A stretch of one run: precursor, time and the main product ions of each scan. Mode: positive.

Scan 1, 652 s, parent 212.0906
133.979:100%; 124.974:95%; 142.985:61%; 115.970:52%; 143.995:38%; 172.971:36%; 125.969:35%; 152.950:35%; 168.975:34%; 194.952:30%; 166.100:24%; 126.031:24%; 181.044:24%; 106.963:23%; 200.040:23%; 154.956:22%; 163.960:22%; 180.042:22%

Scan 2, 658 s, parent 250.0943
234.950:100%; 198.930:90%; 216.939:50%; 136.061:27%; 165.000:25%; 221.875:21%; 106.912:21%; 208.853:21%; 212.948:20%; 214.921:20%; 172.968:20%; 206.081:19%; 171.913:19%; 206.007:19%; 169.958:18%; 198.034:18%; 183.121:18%; 226.149:18%

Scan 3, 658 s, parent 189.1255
134.941:100%; 144.102:70%; 158.023:63%; 170.963:54%; 136.966:49%; 177.040:49%; 151.028:48%; 115.006:47%; 133.005:47%; 183.994:47%; 169.000:45%; 168.014:44%; 115.057:43%; 134.980:43%; 155.050:43%; 140.070:42%; 127.051:41%; 125.079:41%

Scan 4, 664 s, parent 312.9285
294.915:100%; 312.927:48%; 105.031:20%; 138.072:20%; 169.044:20%; 234.916:19%; 276.051:19%; 168.079:19%; 297.075:18%; 190.963:18%; 196.995:18%; 127.084:17%; 133.007:17%; 148.057:17%; 296.108:17%; 242.080:16%; 112.879:16%; 277.920:16%

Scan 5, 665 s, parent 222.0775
176.079:100%; 130.075:51%; 189.127:49%; 174.993:44%; 60.061:43%; 191.054:43%; 169.013:42%; 159.115:41%; 128.069:40%; 128.037:39%; 133.032:39%; 110.975:38%; 162.944:38%; 186.997:38%; 90.933:36%; 127.054:36%; 159.064:35%; 158.059:34%

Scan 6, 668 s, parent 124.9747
123.057:100%; 88.951:34%; 104.947:32%; 97.960:30%; 104.002:26%; 110.026:26%; 106.961:22%; 117.989:18%; 109.077:11%

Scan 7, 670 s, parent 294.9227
135.942:100%; 181.050:98%; 132.027:95%; 252.912:91%; 192.111:88%; 234.956:88%; 245.047:88%; 276.920:88%; 230.026:86%; 247.021:86%; 269.894:86%; 134.032:84%; 292.990:84%; 180.064:81%; 276.980:81%; 242.975:80%; 264.903:80%; 152.950:77%

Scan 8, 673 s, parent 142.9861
133.976:100%; 142.985:38%; 109.029:22%; 124.975:22%; 132.048:20%; 115.965:18%; 126.051:17%; 128.963:17%; 109.052:16%; 97.029:16%; 106.965:15%; 97.964:12%; 88.953:6%; 110.147:6%; 134.940:4%

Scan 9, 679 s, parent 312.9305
276.909:100%; 296.912:54%; 294.919:48%; 271.914:47%; 258.889:46%; 277.905:38%; 273.898:30%; 303.079:29%; 239.012:28%; 290.904:28%; 279.910:27%; 270.905:27%; 275.061:26%; 295.094:25%; 299.895:25%; 186.999:24%; 106.003:24%; 122.069:24%

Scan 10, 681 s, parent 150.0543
127.035:100%; 116.040:83%; 124.972:81%; 148.013:80%; 128.981:78%; 118.940:72%; 150.057:70%; 134.938:69%; 122.076:65%; 116.931:61%; 133.032:41%

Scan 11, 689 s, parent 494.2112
494.206:100%; 199.106:49%; 231.082:31%; 181.097:22%; 350.165:14%; 287.207:13%; 334.132:12%; 395.244:11%; 459.020:11%; 464.824:11%; 476.219:10%; 399.362:10%; 252.172:10%; 354.096:10%; 427.843:10%; 469.819:10%; 184.020:10%; 198.082:10%

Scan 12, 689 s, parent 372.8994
354.886:100%; 372.895:53%; 346.878:32%; 322.966:31%; 174.995:30%; 281.891:30%; 162.055:28%; 327.402:28%; 333.975:28%; 361.146:28%; 278.086:27%; 356.097:27%; 227.098:26%; 139.047:25%; 241.968:25%; 277.075:25%; 320.039:25%; 334.997:25%

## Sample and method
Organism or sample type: Mus musculus
Mass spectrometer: maXis
Material: feces
Project: Autism MIA mouse model 20140808
Keywords: proteomics
Accession: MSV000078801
